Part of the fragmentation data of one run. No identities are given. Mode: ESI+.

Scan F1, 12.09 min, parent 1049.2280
minor (<20%): 311.2941
major (>20%): 283.2632; 1046.7068; 1047.2058; 1047.7161; 1049.2279

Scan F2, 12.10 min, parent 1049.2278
minor (<20%): 283.2645; 284.2659; 311.2934
major (>20%): 1046.7048; 1047.2014; 1047.7015; 1049.2263

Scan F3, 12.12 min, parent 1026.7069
minor (<20%): 311.2915; 1024.7576
major (>20%): 283.2666; 1026.7106

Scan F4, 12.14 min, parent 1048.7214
minor (<20%): 311.2922; 1045.2375
major (>20%): 283.2634; 1046.7108; 1047.2040; 1048.7239

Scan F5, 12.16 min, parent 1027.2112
minor (<20%): 284.2703; 311.2968
major (>20%): 283.2634; 1027.2114

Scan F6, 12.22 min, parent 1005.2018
minor (<20%): 284.2670; 311.2927
major (>20%): 283.2605; 1005.1998

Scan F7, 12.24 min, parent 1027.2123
minor (<20%): 283.2655; 284.2703; 311.2955; 312.3009
major (>20%): 1027.2125

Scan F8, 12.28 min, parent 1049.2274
minor (<20%): 284.2647; 311.2956; 1046.7112; 1047.2128; 1047.7190
major (>20%): 283.2666; 1049.2238

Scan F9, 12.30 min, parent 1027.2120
minor (<20%): 283.2639; 284.2672; 311.2906; 312.2968; 1024.7606
major (>20%): 1027.2128

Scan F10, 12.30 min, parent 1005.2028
minor (<20%): 283.2616; 311.2954
major (>20%): 1005.2014

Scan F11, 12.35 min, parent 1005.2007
minor (<20%): 284.2633; 311.2943
major (>20%): 283.2653; 1005.2050

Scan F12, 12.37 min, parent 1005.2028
minor (<20%): 283.2649; 284.2685; 311.2969; 1002.7436
major (>20%): 1005.2021

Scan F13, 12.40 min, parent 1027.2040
minor (<20%): 283.2629; 284.2662; 311.2933; 1024.6951
major (>20%): 1027.2126

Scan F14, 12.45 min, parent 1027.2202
minor (<20%): 283.2616; 284.2692; 311.2976; 312.2941; 1024.2499; 1024.7434
major (>20%): 1027.2157

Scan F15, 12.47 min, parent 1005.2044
minor (<20%): 283.2586; 284.2629; 311.2933
major (>20%): 1005.1981

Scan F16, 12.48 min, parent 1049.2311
minor (<20%): 283.2634; 284.2699; 311.2952; 1046.6963; 1047.2070
major (>20%): 1049.2285

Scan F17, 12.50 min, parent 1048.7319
minor (<20%): 283.2649; 284.2686; 311.2943; 1047.1932
major (>20%): 1048.7241

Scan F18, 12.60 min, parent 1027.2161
minor (<20%): 283.2618; 311.2950; 312.2996
major (>20%): 1027.2172

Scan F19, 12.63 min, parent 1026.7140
minor (<20%): 283.2613; 284.2665; 311.2951; 312.3001
major (>20%): 1026.7120

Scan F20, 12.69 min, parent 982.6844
minor (<20%): 283.2656; 284.2722; 311.2973
major (>20%): 982.6834

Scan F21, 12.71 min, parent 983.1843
minor (<20%): 283.2670; 311.2923
major (>20%): 983.1875

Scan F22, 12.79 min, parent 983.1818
minor (<20%): 284.2677; 311.2980
major (>20%): 283.2633; 983.1872

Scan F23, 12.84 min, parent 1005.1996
minor (<20%): 283.2620; 284.2655; 311.2938; 312.3042
major (>20%): 1005.1982

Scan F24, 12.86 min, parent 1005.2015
minor (<20%): 283.2654; 311.2955; 312.2915
major (>20%): 1005.1990

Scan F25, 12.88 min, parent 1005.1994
minor (<20%): 283.2622; 284.2682; 311.2944; 313.2997; 1002.7090
major (>20%): 1005.2006

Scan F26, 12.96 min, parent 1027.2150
minor (<20%): 284.2672; 311.2928; 1024.7419; 1025.2157
major (>20%): 283.2638; 1027.2146

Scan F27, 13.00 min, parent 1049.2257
minor (<20%): 283.2634; 311.2950; 961.6766; 1005.1893; 1046.7007; 1047.2235; 1047.7069
major (>20%): 1049.2281

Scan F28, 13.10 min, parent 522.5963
minor (<20%): 270.3134
major (>20%): 522.5986

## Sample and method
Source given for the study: food metagenome
MS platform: maXis
Run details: method: C18 RP-UHPLC, positive mode LC-MS/MS, Bruker maXis Impact; extract: ethanol; food description: Mazuri Cu wire pellet 790 ppm; material: Grain_mixtures_zoo_foods_other_plant
Project: GFOP - Food - Plate22 grain complex
